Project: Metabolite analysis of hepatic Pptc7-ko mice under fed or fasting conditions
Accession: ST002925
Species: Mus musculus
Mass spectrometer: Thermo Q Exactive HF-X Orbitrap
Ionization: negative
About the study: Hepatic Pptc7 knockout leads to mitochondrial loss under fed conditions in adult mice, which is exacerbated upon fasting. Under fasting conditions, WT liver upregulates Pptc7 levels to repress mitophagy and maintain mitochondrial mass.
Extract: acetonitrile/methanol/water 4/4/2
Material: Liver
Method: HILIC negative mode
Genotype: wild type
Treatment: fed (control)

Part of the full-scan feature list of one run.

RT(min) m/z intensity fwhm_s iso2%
11.29 332.1116 1.1e6 4 -
11.29 504.1254 5.4e5 3 -
11.29 542.9989 5.3e5 3 -
11.29 541.0351 5.2e5 3 -
11.29 538.9795 3.6e6 3 -
11.29 250.9725 1.4e6 3 -
11.29 495.0422 7.6e5 5 -
11.29 170.4579 7.3e5 4 -
11.29 234.0016 6.4e5 6 -
11.29 580.9353 6.4e5 2 -
11.29 351.0054 5.2e5 3 -
11.30 462.9535 3.9e6 3 -
11.30 250.9876 3.4e6 6 -
11.30 480.9638 3.2e6 3 9
11.30 305.0277 3.1e6 4 -
11.30 420.9972 2.4e6 4 -
11.30 268.9738 2.3e6 3 -
11.30 271.9314 1.9e6 6 -
11.30 540.9309 1.9e6 3 -
11.30 290.9399 1.6e6 5 -
11.30 504.9095 1.6e6 3 -
11.30 522.9202 1.5e6 3 -
11.30 408.9218 1.2e6 3 -
11.30 515.0336 1.1e6 3 -
11.30 166.0171 1.1e6 6 -
11.30 486.8990 1.1e6 3 -
11.30 152.0015 1.0e6 5 -
11.30 537.0161 7.9e5 2 -
11.30 598.9466 7.4e5 3 -
11.30 558.9411 5.0e5 3 -
11.30 231.9723 4.7e5 4 -
11.30 171.6719 4.7e5 3 -
11.31 371.5380 3.7e6 4 -
11.31 334.9465 2.1e6 5 -
11.31 152.9949 2.0e6 5 -
11.31 213.9609 1.9e6 6 -
11.31 274.9802 1.4e6 5 -
11.31 341.0041 1.2e6 3 -
11.31 472.0627 1.1e6 3 -
11.31 400.9709 1.1e6 3 -
